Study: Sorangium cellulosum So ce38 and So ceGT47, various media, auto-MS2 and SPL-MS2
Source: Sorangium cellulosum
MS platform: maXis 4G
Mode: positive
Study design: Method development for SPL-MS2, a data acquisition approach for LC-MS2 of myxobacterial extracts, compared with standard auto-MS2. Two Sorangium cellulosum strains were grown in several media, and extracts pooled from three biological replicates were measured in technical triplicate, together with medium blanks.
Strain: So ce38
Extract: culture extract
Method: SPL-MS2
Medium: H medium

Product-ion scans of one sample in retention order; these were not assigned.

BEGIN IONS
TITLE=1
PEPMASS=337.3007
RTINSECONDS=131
163.0500 73
177.1022 110
183.1126 49
185.1656 45
201.1257 59
205.0974 999
206.1007 157
261.1579 213
295.8555 40
312.1514 53
END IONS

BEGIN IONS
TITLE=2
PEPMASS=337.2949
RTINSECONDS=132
162.0775 41
163.0513 73
173.1266 42
177.0660 54
177.1028 92
205.0976 999
206.1004 89
211.1391 34
261.1546 183
276.1447 32
302.8421 46
END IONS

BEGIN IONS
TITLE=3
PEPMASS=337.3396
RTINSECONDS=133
149.0714 30
162.0781 33
163.0500 55
177.0671 54
177.1039 74
185.1649 55
205.0975 999
206.1004 101
244.1281 33
261.1571 83
281.1325 37
300.1919 32
302.8389 50
315.8554 48
END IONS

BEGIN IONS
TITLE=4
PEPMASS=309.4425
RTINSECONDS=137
149.0714 55
163.0505 86
173.1277 102
177.0670 65
177.1033 148
187.1064 52
190.0756 35
204.1345 88
205.0663 35
205.0975 999
206.1002 185
228.1665 33
END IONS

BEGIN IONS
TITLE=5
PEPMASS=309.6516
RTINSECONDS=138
163.0505 60
173.1286 37
177.1020 105
204.1344 81
205.0977 999
206.1015 135
END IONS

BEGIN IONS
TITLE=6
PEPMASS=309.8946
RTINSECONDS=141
163.0503 67
177.1039 103
178.1079 157
205.0973 999
206.1007 167
END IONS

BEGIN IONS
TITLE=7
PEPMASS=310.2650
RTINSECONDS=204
149.1100 31
162.0783 42
163.0502 49
177.0662 71
177.1020 109
205.0974 999
206.0994 139
285.1891 31
END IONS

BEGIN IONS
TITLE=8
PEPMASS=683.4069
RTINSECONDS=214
199.1815 38
226.1189 216
227.1771 132
243.1069 46
261.1195 107
326.2434 50
341.1451 148
358.1715 999
359.1740 163
457.2408 147
458.2448 45
683.4048 60
END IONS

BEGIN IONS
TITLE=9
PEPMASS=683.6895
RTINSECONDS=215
199.1808 49
226.1192 262
227.1219 54
227.1750 123
243.1108 40
244.0922 51
261.1194 76
327.2004 33
341.1452 115
358.1712 999
359.1736 177
457.2394 103
458.2425 37
497.2711 89
END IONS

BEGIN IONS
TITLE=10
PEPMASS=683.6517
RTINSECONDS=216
199.1792 45
226.1182 169
227.1749 93
261.1195 102
341.1455 111
358.1717 999
359.1740 173
360.1777 43
417.1148 45
454.2680 38
457.2391 167
458.2421 39
466.2996 44
497.2708 41
END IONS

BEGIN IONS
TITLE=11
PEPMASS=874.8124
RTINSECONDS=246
314.2074 654
330.1656 403
395.2653 641
413.2733 410
462.2160 368
539.2797 303
542.3181 456
557.2893 414
639.3488 274
656.3570 725
657.3645 313
662.3287 345
751.4358 359
769.4446 999
END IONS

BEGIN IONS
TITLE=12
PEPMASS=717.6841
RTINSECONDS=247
198.1236 38
213.1586 35
226.1185 269
280.1310 54
340.1617 165
341.1448 81
358.1745 44
408.1866 62
460.2178 53
488.2132 158
505.2388 999
506.2418 267
604.3114 35
700.3663 41
END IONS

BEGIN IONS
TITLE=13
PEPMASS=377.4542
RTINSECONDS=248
159.1125 87
173.1265 73
187.1081 124
209.1275 45
213.1236 999
214.1276 151
226.1543 69
242.1871 193
254.1499 55
288.1607 49
341.2168 113
345.8625 51
346.1986 87
358.7020 52
END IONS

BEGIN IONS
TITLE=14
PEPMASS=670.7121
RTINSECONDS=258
199.1080 93
199.1808 98
227.1758 412
228.1783 72
274.1398 999
275.1427 166
284.1965 54
298.2126 985
299.2142 205
369.2845 177
373.2077 119
397.2789 329
398.2824 87
405.7581 80
END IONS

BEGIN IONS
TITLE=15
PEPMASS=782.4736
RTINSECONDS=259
226.1186 237
227.1763 160
261.1176 63
274.1407 68
326.2422 167
327.2475 53
341.1446 77
358.1711 999
359.1724 190
360.1756 64
397.3144 61
425.3114 79
457.2384 120
782.4766 202
END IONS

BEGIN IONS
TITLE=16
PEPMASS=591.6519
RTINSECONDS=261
185.1288 74
242.1133 51
245.1286 41
260.1243 999
261.1266 151
332.1956 43
405.7562 106
406.2587 40
407.1915 257
408.1952 46
END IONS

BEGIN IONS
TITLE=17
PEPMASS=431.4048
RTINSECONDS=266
185.1277 43
201.0869 105
213.1247 47
215.1422 52
224.1029 59
242.1131 66
271.0590 999
272.0622 114
313.1512 60
345.1582 59
END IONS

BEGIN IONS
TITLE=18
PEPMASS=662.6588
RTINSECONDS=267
185.1282 83
305.6751 50
313.1497 157
326.6766 56
331.1609 999
332.1620 129
333.1642 56
434.2655 64
475.2491 48
475.5711 81
478.2281 211
479.2311 52
550.2757 55
613.3938 47
END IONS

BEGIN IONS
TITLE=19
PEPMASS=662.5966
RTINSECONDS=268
234.1088 78
242.1138 93
302.1501 37
313.1509 107
331.1598 999
332.1640 198
332.1982 78
374.8701 126
478.2282 209
479.2316 60
492.2581 37
542.2724 36
603.2837 37
613.3929 39
END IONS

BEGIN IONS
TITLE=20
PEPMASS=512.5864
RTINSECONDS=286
199.1806 395
215.1401 89
227.1750 807
227.2267 62
228.1781 227
284.1951 66
298.2117 999
299.2155 158
300.1904 102
357.0927 71
369.2854 65
370.2864 64
397.2773 120
463.8671 62
END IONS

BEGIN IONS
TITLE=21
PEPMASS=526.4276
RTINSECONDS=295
191.1186 364
199.1064 258
219.1132 198
227.1026 812
228.1069 211
233.1659 185
249.1222 190
277.1186 183
347.1910 497
372.6978 214
374.1697 734
417.2221 999
417.7243 464
487.2538 184
END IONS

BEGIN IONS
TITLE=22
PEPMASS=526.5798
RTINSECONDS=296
191.1172 298
199.1075 324
201.0859 223
219.1120 238
227.1024 999
242.1868 228
277.1180 247
347.1919 486
374.1701 880
375.1730 196
417.2216 752
417.7246 503
418.2243 196
518.2955 220
END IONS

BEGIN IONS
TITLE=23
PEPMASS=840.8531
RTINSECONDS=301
199.1084 54
227.1757 147
298.2119 236
355.1970 167
356.1987 52
369.2858 77
397.2784 105
426.2352 55
444.2440 999
445.2466 195
531.2542 54
543.3118 81
751.4700 63
752.4739 54
END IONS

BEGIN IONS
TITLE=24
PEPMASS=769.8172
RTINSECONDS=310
199.1073 84
199.1806 59
227.1756 85
276.1563 81
298.2122 368
299.2147 110
355.1970 48
369.2828 68
373.2073 999
374.2097 213
397.2800 160
472.2733 49
699.3501 80
701.8701 56
END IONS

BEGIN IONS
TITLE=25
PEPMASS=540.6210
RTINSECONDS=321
185.1648 320
199.1808 208
213.1599 999
214.1623 129
215.1389 120
227.1753 675
229.1547 289
281.2217 79
312.2279 913
313.2309 216
326.2435 580
327.2469 100
397.3167 114
425.3101 163
END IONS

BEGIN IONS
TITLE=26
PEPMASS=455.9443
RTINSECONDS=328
185.1679 49
199.1801 999
200.1839 301
213.1604 66
215.1529 47
227.1757 999
228.1780 169
229.1547 321
230.1562 88
231.1711 182
295.2380 59
309.1581 71
340.2577 77
417.2549 63
END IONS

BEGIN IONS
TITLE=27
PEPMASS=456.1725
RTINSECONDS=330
199.1810 814
200.1847 83
213.1606 58
227.1751 999
228.1788 271
229.1549 289
229.1795 43
230.1605 82
231.1703 220
297.1467 39
326.2444 37
327.2478 34
340.2600 53
448.9111 32
END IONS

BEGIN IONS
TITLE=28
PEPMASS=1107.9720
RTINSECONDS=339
295.1031 86
339.0925 77
421.3445 389
422.3505 171
439.3562 999
440.3587 252
457.3657 337
458.3713 68
554.3925 67
571.3951 116
589.4086 77
597.3757 74
615.3860 98
753.3571 117
END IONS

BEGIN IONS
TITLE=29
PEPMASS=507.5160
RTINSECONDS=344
217.1330 832
218.1357 144
245.1284 999
246.1304 141
247.1329 51
263.1383 333
264.1411 61
360.1912 237
392.1950 244
393.1967 48
410.2062 53
424.2587 54
496.5467 48
501.8863 65
END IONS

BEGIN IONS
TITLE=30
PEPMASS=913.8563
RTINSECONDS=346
327.2027 162
355.1962 274
426.2353 197
501.5480 115
501.8808 157
502.2122 195
507.2540 141
539.3195 199
630.3227 999
631.3258 524
632.3295 158
638.3855 283
639.3889 178
709.4225 277
END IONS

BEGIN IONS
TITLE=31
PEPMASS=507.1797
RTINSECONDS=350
212.1033 140
215.9963 177
217.1335 688
218.1371 189
245.1281 999
246.1300 162
263.1393 353
330.1259 109
360.1887 319
392.1962 273
393.1984 100
501.5484 111
501.8818 110
502.2146 132
END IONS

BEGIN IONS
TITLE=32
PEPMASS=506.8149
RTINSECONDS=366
189.0872 764
212.1039 955
215.9970 953
217.0816 964
217.9934 667
230.1128 424
243.9921 501
286.1026 630
312.1166 378
317.1444 487
398.2393 413
425.2863 999
427.2257 484
445.2397 784
END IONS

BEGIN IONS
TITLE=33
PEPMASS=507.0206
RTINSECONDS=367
189.0872 718
212.1038 496
212.1385 620
215.9977 800
217.0813 964
217.9951 601
243.9906 542
262.0042 443
286.1020 794
312.1193 408
317.1440 648
425.2847 999
427.2279 603
445.2401 583
END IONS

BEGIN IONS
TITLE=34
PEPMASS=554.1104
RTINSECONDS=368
176.1071 238
187.1440 280
215.1387 300
221.1284 785
227.1135 999
231.1130 394
243.1348 438
249.1233 586
267.1080 211
277.1179 193
338.1443 251
356.1551 572
390.2004 304
469.2383 209
END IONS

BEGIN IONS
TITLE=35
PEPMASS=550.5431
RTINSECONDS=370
221.1295 587
226.1205 281
227.1134 999
227.1763 239
231.1120 387
249.1236 430
340.1604 427
356.1537 379
390.2006 296
487.2303 222
506.2220 614
506.5548 411
506.8878 522
507.2207 352
END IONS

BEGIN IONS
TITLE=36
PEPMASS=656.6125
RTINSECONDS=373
215.1394 644
221.1282 507
231.1125 748
243.1336 911
249.1228 999
250.1264 222
277.1173 902
295.1283 410
344.1955 999
345.1986 332
408.2109 372
463.2522 199
491.2481 481
506.8878 205
END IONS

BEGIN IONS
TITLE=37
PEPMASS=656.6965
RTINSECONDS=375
215.1384 430
221.1290 569
231.1123 814
243.1340 820
249.1228 907
277.1174 787
295.1295 320
344.1944 999
345.1987 374
362.2060 349
408.2100 355
491.2478 588
506.8943 255
507.5566 300
END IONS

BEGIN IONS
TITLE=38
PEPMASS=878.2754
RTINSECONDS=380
293.0977 218
311.1076 205
317.0779 333
335.0869 639
336.0901 183
374.0986 404
392.1081 817
393.1121 299
479.1367 167
497.1494 179
666.1891 375
667.1885 126
684.1993 999
685.2023 297
END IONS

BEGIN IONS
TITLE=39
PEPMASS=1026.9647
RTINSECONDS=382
227.1748 76
298.2117 262
355.1968 194
397.2791 96
426.2305 178
630.3224 999
631.3248 354
632.3256 133
652.3981 134
729.3906 108
751.4703 180
752.4694 96
822.5074 74
823.5070 83
END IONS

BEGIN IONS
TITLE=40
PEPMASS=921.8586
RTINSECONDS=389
293.0970 354
311.1063 253
317.0775 442
335.0864 385
374.0974 461
390.0930 214
392.1071 759
393.1113 170
666.1865 492
667.1866 224
684.1982 999
685.2028 383
686.2057 179
702.2070 156
END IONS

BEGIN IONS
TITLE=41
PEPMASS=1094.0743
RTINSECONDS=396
239.0911 272
253.1074 333
257.1017 425
271.1170 980
272.1208 264
275.1127 186
289.1281 457
293.1222 202
307.1385 431
307.1748 140
321.1538 999
322.1567 202
431.1902 170
453.1954 370
END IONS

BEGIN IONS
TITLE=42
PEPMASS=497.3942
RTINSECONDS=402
317.0768 999
318.0803 158
319.0742 98
335.0870 953
336.0899 259
337.0855 68
338.0851 31
346.1024 131
347.1049 35
374.0966 128
375.1024 30
392.1078 99
END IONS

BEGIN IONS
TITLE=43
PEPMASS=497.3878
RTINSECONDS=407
317.0771 999
318.0796 233
319.0739 89
335.0873 369
336.0893 81
346.1036 105
347.1071 35
374.0970 99
392.1080 38
END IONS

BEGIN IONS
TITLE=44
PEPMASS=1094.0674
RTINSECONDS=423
239.0913 241
245.1010 248
253.1068 316
257.1016 388
271.1168 904
272.1193 183
275.1121 175
289.1277 250
293.1234 218
307.1381 579
321.1527 999
381.1531 173
423.3600 215
453.1929 379
END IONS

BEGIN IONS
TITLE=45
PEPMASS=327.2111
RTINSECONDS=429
180.9891 39
208.9848 70
209.9909 150
210.9952 59
222.9988 34
236.0054 35
237.0163 81
249.0140 55
263.0273 40
273.0494 54
291.0613 999
292.0648 158
293.0555 79
309.0702 163
END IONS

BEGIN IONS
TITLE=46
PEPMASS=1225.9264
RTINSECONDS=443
253.1053 383
257.1016 299
271.1161 627
272.1203 240
289.1276 249
307.1373 999
321.1525 613
321.1891 285
381.1537 176
431.1882 184
439.1799 264
453.1931 241
1221.9893 881
1222.9910 525
END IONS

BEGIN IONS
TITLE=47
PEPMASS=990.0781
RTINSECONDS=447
171.1378 999
172.1410 113
189.1485 539
239.0905 98
253.1057 432
257.1012 322
271.1171 629
281.1744 376
282.1762 142
289.1282 197
307.1378 400
335.2060 173
349.2220 459
350.2248 124
END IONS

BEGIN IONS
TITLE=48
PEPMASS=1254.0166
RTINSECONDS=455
239.0911 158
253.1067 207
257.1012 224
271.1168 711
289.1279 195
293.1219 211
307.1378 400
321.1529 999
322.1570 164
335.2060 236
431.1908 143
439.1784 277
453.1951 448
467.2113 208
END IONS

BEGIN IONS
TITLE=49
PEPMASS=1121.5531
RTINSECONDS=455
171.1380 212
189.1485 235
239.0905 351
253.1070 303
257.1014 336
271.1170 855
289.1277 297
293.1230 325
307.1379 472
321.1536 999
322.1563 164
335.2058 268
431.1885 166
453.1944 409
END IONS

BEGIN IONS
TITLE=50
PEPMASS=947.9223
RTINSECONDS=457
161.0803 94
161.1170 96
245.1014 171
253.1065 316
257.1021 165
271.1175 759
272.1197 141
289.1284 224
307.1375 249
321.1532 999
321.1898 192
322.1568 155
399.1638 131
431.1918 90
END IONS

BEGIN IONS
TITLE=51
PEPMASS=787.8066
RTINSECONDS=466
161.0807 106
253.1064 268
257.1009 202
271.1168 863
289.1270 209
307.1378 243
321.1532 999
321.1909 263
322.1555 105
322.1917 92
431.1881 94
439.1780 216
467.2129 237
481.2615 153
END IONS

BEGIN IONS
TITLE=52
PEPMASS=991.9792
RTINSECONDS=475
161.0802 182
171.1384 344
189.1469 122
271.1185 348
272.1203 104
281.1754 137
285.1321 84
289.1300 136
303.1411 96
321.1536 749
322.1578 180
323.1326 999
324.1355 126
349.2220 145
END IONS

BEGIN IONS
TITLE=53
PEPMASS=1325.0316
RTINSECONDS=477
228.1593 316
246.1701 999
247.1731 131
253.1059 110
271.1170 360
307.1383 240
321.1533 295
349.2228 129
406.2410 163
417.1721 95
439.1751 118
467.2096 129
495.2757 88
677.3328 353
END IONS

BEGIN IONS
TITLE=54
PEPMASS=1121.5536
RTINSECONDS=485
171.1376 247
189.1483 200
239.0908 349
253.1071 288
257.1011 347
271.1175 790
289.1268 340
293.1217 295
307.1382 419
321.1534 999
322.1563 196
335.2057 267
431.1888 174
453.1955 395
END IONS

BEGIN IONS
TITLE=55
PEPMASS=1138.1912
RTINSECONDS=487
171.1378 337
177.0749 248
189.1484 175
271.1161 710
272.1203 238
289.1277 341
307.1380 529
321.1535 999
322.1558 179
323.1319 759
335.2063 216
349.2214 317
431.1887 217
469.1905 219
END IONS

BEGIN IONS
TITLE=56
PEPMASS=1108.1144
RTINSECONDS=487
161.1172 68
245.1021 63
253.1066 210
257.1013 76
271.1172 538
272.1208 100
289.1273 183
303.1423 67
307.1381 278
321.1541 999
321.1900 348
322.1568 167
431.1892 113
467.2095 87
END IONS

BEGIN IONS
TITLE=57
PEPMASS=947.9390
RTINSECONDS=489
239.0916 92
245.1007 84
253.1069 247
271.1165 723
272.1211 123
289.1277 275
307.1378 308
321.1537 999
321.1904 299
322.1547 187
322.1918 86
431.1874 154
467.2109 168
481.2626 101
END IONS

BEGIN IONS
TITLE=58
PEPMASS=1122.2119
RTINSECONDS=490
171.1378 155
239.0898 268
253.1072 182
257.1024 159
271.1172 676
272.1212 118
289.1265 295
293.1212 135
307.1379 320
321.1537 999
321.1908 148
322.1572 213
431.1877 123
453.1955 182
END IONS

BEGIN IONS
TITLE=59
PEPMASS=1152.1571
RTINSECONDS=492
171.1377 301
189.1473 184
253.1060 322
271.1167 578
287.1104 149
289.1262 242
307.1376 450
321.1536 999
322.1575 227
323.1334 180
337.1481 827
338.1501 147
349.2203 217
431.1897 173
END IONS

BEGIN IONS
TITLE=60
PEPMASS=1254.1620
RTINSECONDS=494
253.1069 108
271.1167 377
275.1107 151
307.1392 168
321.1531 999
321.1896 253
322.1549 158
453.1943 169
481.2235 92
481.2624 90
869.3792 87
1121.5543 165
1122.5602 148
1123.5719 106
END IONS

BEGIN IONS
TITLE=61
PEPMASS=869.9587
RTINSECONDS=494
210.0863 166
258.1223 190
416.1923 141
454.1947 148
555.2424 123
594.2541 318
595.2542 149
612.2627 185
731.3393 622
732.3403 329
833.3587 201
834.3636 147
851.3699 999
852.3707 758
END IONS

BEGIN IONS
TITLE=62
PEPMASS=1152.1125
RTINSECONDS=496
171.1379 280
189.1479 132
253.1063 109
271.1170 327
281.1744 105
307.1376 97
321.1537 999
322.1563 184
323.1323 681
324.1362 127
337.1480 154
349.2208 374
350.2249 82
483.2038 186
END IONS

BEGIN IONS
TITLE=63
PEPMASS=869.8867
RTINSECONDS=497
321.1534 305
323.1304 189
416.1907 143
454.1929 172
474.2222 140
594.2501 253
612.2638 375
613.2654 135
731.3381 566
732.3409 411
833.3612 244
834.3634 173
851.3691 999
852.3716 611
END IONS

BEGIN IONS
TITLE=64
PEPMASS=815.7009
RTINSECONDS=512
161.0806 186
171.1382 653
189.1480 238
239.0907 250
245.1004 159
253.1068 576
257.1014 245
271.1176 999
272.1221 283
281.1738 161
289.1270 374
307.1393 303
321.1534 530
349.2220 229
END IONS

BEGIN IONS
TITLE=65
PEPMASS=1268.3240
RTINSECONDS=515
253.1064 118
257.1016 69
271.1170 443
272.1206 75
289.1273 121
307.1381 270
308.1425 53
321.1535 999
321.1904 369
322.1572 173
431.1897 116
467.2090 145
481.2264 75
481.2607 52
END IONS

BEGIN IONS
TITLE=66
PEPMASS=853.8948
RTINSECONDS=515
258.1230 124
403.1643 102
438.1999 91
560.2478 137
578.2586 339
579.2618 113
596.2677 188
649.2949 93
715.3434 96
817.3652 196
818.3676 93
835.3757 999
836.3777 600
837.3793 170
END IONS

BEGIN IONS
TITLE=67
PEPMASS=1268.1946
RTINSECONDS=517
253.1057 224
257.1009 128
271.1170 477
289.1275 139
307.1379 268
321.1535 999
321.1892 384
322.1583 173
349.2212 149
431.1884 216
467.2110 239
627.2913 144
835.3733 109
853.3858 317
END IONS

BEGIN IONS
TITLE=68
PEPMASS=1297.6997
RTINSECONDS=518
171.1377 135
189.1484 115
253.1067 111
271.1170 334
281.1748 65
289.1282 142
307.1382 207
321.1539 999
322.1570 169
349.2218 391
350.2247 101
431.1894 128
467.2107 116
481.2249 83
END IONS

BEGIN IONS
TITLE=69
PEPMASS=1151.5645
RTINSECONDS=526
171.1384 242
189.1486 227
253.1068 252
257.1018 158
271.1169 639
281.1734 145
287.1122 217
289.1267 255
307.1378 416
321.1534 999
322.1574 129
337.1481 649
349.2219 338
447.1830 131
END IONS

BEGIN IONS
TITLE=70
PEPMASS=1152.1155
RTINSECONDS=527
171.1380 290
189.1484 188
253.1078 243
257.1011 157
271.1173 693
272.1194 113
287.1119 173
289.1273 189
307.1376 478
321.1533 999
322.1573 168
337.1489 515
349.2202 426
431.1894 138
END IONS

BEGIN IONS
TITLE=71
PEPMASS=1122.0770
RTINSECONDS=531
239.0918 165
253.1071 210
257.1015 193
271.1170 505
272.1212 175
307.1383 426
321.1536 999
322.1563 205
349.2205 536
431.1899 226
439.1794 275
453.1934 170
467.2133 222
509.2931 161
END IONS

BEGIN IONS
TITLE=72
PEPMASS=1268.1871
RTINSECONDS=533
171.1381 95
189.1483 79
253.1067 102
257.1017 73
271.1177 332
289.1275 107
307.1383 214
321.1545 999
322.1568 141
349.2216 339
350.2245 70
431.1901 101
439.1801 246
467.2108 93
END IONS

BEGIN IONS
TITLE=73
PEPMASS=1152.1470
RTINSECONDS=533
171.1384 187
189.1478 192
253.1060 285
271.1170 702
281.1751 138
289.1275 287
307.1380 577
321.1537 999
322.1574 180
337.1482 668
349.2206 595
431.1897 210
439.1795 183
467.2112 208
END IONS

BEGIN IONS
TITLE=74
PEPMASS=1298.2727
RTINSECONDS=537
171.1383 109
189.1486 101
257.1019 61
271.1168 123
275.1117 81
321.1534 999
322.1571 188
337.1480 456
338.1522 90
349.2209 273
453.1935 87
481.2262 94
497.2207 106
1121.5604 65
END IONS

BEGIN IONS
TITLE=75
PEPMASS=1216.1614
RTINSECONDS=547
241.0456 647
253.1069 717
271.1173 999
307.1375 246
321.1525 888
322.1583 213
349.2189 313
351.0833 496
381.1526 410
401.1186 744
431.1880 343
511.1566 683
561.1920 296
671.2307 252
END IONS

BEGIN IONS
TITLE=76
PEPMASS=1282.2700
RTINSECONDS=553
171.1380 202
239.0909 202
253.1062 327
257.1016 182
271.1167 959
289.1273 235
307.1389 820
321.1540 999
349.2211 390
381.1528 216
417.1740 182
431.1882 272
453.1955 407
467.2112 400
END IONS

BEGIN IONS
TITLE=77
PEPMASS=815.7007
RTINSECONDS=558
161.0806 139
171.1381 364
189.1480 213
239.0893 194
245.1027 198
253.1064 494
257.1013 352
271.1165 999
272.1230 150
281.1744 162
289.1282 558
303.1408 174
307.1395 413
321.1530 369
END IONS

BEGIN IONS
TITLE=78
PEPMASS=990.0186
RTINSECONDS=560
161.0809 73
171.1383 426
172.1411 49
189.1477 198
253.1062 47
271.1165 267
281.1743 134
285.1324 53
289.1271 78
303.1431 88
321.1535 999
322.1561 154
349.2211 323
350.2260 104
END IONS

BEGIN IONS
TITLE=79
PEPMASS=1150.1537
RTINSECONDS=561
161.0808 32
171.1380 162
189.1484 128
217.1073 37
253.1065 32
271.1171 199
281.1738 43
289.1278 47
303.1435 66
321.1541 999
322.1575 142
349.2211 303
350.2244 47
481.2252 58
END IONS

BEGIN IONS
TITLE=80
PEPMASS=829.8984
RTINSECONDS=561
161.0807 71
171.1382 473
172.1415 83
189.1501 201
257.1043 58
271.1169 344
281.1738 100
289.1281 80
321.1532 999
322.1570 170
331.2079 68
349.2217 355
350.2262 61
441.2415 55
END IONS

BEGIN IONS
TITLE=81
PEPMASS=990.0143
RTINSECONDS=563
161.0813 113
171.1384 234
172.1392 75
189.1493 166
190.1518 128
221.0802 70
271.1176 306
281.1715 100
285.1320 92
303.1446 90
321.1543 999
322.1577 158
349.2202 288
350.2276 87
END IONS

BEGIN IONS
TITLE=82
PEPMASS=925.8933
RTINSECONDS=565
203.1819 65
204.1807 79
207.1713 90
229.1929 60
297.2573 69
365.3188 87
405.3505 324
406.3529 84
423.3607 999
424.3632 301
441.3744 166
581.3812 113
582.3854 67
599.3914 103
END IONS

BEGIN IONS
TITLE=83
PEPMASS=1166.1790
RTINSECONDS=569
161.0810 95
171.1382 277
189.1485 135
271.1169 105
281.1740 59
289.1293 75
303.1447 63
321.1533 999
322.1571 127
337.1481 458
338.1530 83
349.2210 318
350.2226 60
944.5291 118
END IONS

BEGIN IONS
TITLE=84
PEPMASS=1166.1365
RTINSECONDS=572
171.1379 213
189.1488 171
269.0990 50
271.1176 234
281.1731 75
289.1292 55
303.1431 76
321.1526 999
322.1561 128
337.1477 426
338.1514 87
349.2207 267
350.2246 80
497.2208 64
END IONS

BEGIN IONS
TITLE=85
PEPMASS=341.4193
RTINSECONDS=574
156.0806 59
158.0593 97
196.1122 80
200.0700 130
202.0852 59
217.0957 137
264.1747 59
266.1899 52
268.1315 47
268.2047 135
282.1846 55
324.1952 999
325.1983 275
326.2005 75
END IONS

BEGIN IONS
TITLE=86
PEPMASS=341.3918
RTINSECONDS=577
156.0808 53
158.0596 125
196.1115 57
198.0906 59
200.0697 219
202.0850 50
217.0966 152
264.1753 48
266.1892 96
268.2052 135
282.1839 94
324.1953 999
325.1983 221
326.2004 54
END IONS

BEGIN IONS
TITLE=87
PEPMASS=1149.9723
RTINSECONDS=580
171.1372 136
189.1484 160
199.1716 49
271.1169 258
281.1770 63
285.1339 46
289.1265 55
307.1389 47
321.1530 999
322.1561 107
349.2216 280
350.2244 112
463.2148 75
481.2283 58
END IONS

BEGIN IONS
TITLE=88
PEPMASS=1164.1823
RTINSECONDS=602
199.1690 545
200.1729 107
217.1801 330
245.1019 69
253.1077 167
271.1174 450
272.1198 96
289.1278 177
307.1387 243
321.1540 999
322.1571 154
377.2518 212
431.1911 101
467.2103 94
END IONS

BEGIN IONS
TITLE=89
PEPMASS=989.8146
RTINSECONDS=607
171.1379 446
173.0775 62
189.1471 176
197.0808 67
245.1031 96
271.1167 258
272.1221 127
281.1738 120
289.1252 80
321.1536 999
322.1563 190
349.2207 183
481.2200 67
941.5104 120
END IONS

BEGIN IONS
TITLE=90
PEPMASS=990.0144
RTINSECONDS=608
161.0811 86
171.1376 340
172.1414 73
189.1479 238
271.1171 334
272.1201 74
281.1737 116
289.1268 92
303.1425 86
321.1535 999
322.1568 166
349.2208 259
829.4388 84
941.5110 117
END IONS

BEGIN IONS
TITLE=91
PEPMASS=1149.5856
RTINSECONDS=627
161.0817 87
171.1372 194
189.1485 119
253.1062 51
271.1167 224
281.1739 56
289.1260 76
303.1430 82
321.1538 999
322.1567 206
331.2097 81
349.2212 349
350.2244 63
481.2253 72
END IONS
